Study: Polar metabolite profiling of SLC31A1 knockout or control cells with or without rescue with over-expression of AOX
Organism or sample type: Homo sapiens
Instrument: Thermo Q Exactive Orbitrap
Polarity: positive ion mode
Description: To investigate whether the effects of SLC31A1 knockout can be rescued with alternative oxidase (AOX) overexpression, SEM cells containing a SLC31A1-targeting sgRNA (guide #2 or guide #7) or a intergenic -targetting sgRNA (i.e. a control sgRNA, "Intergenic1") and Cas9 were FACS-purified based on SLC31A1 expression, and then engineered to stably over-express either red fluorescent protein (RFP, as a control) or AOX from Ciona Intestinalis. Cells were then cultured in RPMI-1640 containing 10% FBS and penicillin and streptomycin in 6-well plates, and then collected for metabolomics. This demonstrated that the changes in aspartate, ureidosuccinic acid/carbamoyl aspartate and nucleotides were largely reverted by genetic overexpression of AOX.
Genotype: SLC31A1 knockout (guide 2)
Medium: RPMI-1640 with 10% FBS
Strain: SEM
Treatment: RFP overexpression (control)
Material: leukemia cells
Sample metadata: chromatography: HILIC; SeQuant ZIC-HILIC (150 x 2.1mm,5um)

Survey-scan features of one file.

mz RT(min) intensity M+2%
221.077 10.26 1.6e5 -
314.134 10.26 1.3e5 -
207.061 10.26 7.4e4 -
75.100 10.26 3.9e4 -
142.026 10.26 3.8e4 -
452.321 10.26 3.7e4 -
314.108 10.28 2.2e5 -
368.081 10.28 9.6e4 -
216.087 10.28 4.5e4 -
362.118 10.28 4.3e4 -
114.055 10.28 3.4e4 -
335.096 10.31 8.2e4 -
488.003 10.31 5.6e4 -
255.108 10.31 5.0e4 -
140.034 10.31 5.0e4 -
444.378 10.31 4.3e4 -
146.045 10.31 3.5e4 -
391.086 10.33 3.1e5 -
172.024 10.33 1.7e5 -
482.113 10.33 7.0e4 -
404.128 10.36 8.3e4 -
190.050 10.36 6.8e4 -
346.039 10.36 6.4e4 -
314.074 10.38 1.9e5 -
409.111 10.38 1.0e5 -
243.026 10.38 1.0e5 -
360.054 10.38 7.9e4 -
248.087 10.38 7.0e4 -
112.050 10.38 6.8e4 -
331.065 10.38 5.7e4 -
531.157 10.38 3.6e4 -
440.102 10.41 7.0e4 -
357.055 10.41 6.9e4 -
183.040 10.41 4.6e4 -
322.112 10.41 3.3e4 -
369.052 10.43 3.5e5 -
348.071 10.43 1.7e5 -
484.129 10.43 1.4e5 -
386.094 10.43 1.3e5 -
489.084 10.43 1.1e5 -
387.102 10.43 8.6e4 -
385.026 10.43 5.4e4 -
154.098 10.46 2.2e5 -
408.112 10.46 1.7e5 -
273.072 10.46 1.6e5 -
345.042 10.46 1.5e5 -
259.045 10.46 1.4e5 -
442.118 10.46 1.4e5 -
285.071 10.46 1.4e5 -
430.107 10.46 1.2e5 -
354.102 10.46 6.3e4 -
385.086 10.46 5.9e4 -
618.146 10.46 5.3e4 -
304.102 10.46 4.4e4 -
223.075 10.49 2.6e5 -
317.047 10.49 9.4e4 -
474.098 10.49 7.9e4 -
190.082 10.49 6.4e4 -
540.157 10.49 5.3e4 -
453.086 10.49 5.0e4 -
285.093 10.49 4.2e4 -
245.026 10.49 4.1e4 -
146.092 10.49 4.0e4 -
184.049 10.51 1.8e5 -
184.082 10.51 7.8e4 -
357.139 10.51 6.1e4 -
262.139 10.51 4.6e4 -
183.076 10.51 4.2e4 -
290.087 10.51 4.1e4 -
347.058 10.54 3.6e5 -
227.055 10.54 2.3e5 -
348.055 10.54 2.1e5 -
370.133 10.54 1.3e5 -
389.129 10.54 7.7e4 -
476.114 10.54 6.9e4 -
362.070 10.54 6.2e4 -
183.029 10.54 6.1e4 -
287.039 10.54 5.8e4 -
386.079 10.54 4.2e4 -
300.038 10.54 3.7e4 -
172.116 10.54 3.3e4 -
318.092 10.56 4.3e5 13
266.087 10.56 3.9e5 -
319.076 10.56 1.9e5 -
277.102 10.56 1.3e5 -
431.078 10.56 1.3e5 -
390.102 10.56 1.2e5 -
417.113 10.56 1.2e5 -
415.084 10.56 1.0e5 -
306.081 10.56 9.6e4 -
357.080 10.56 9.4e4 -
389.069 10.56 8.9e4 -
412.096 10.56 8.3e4 -
383.117 10.56 7.8e4 -
363.032 10.56 7.1e4 -
421.108 10.56 7.0e4 -
447.135 10.56 6.5e4 -
258.080 10.56 5.2e4 -
154.050 10.56 5.2e4 -
466.130 10.56 5.1e4 -
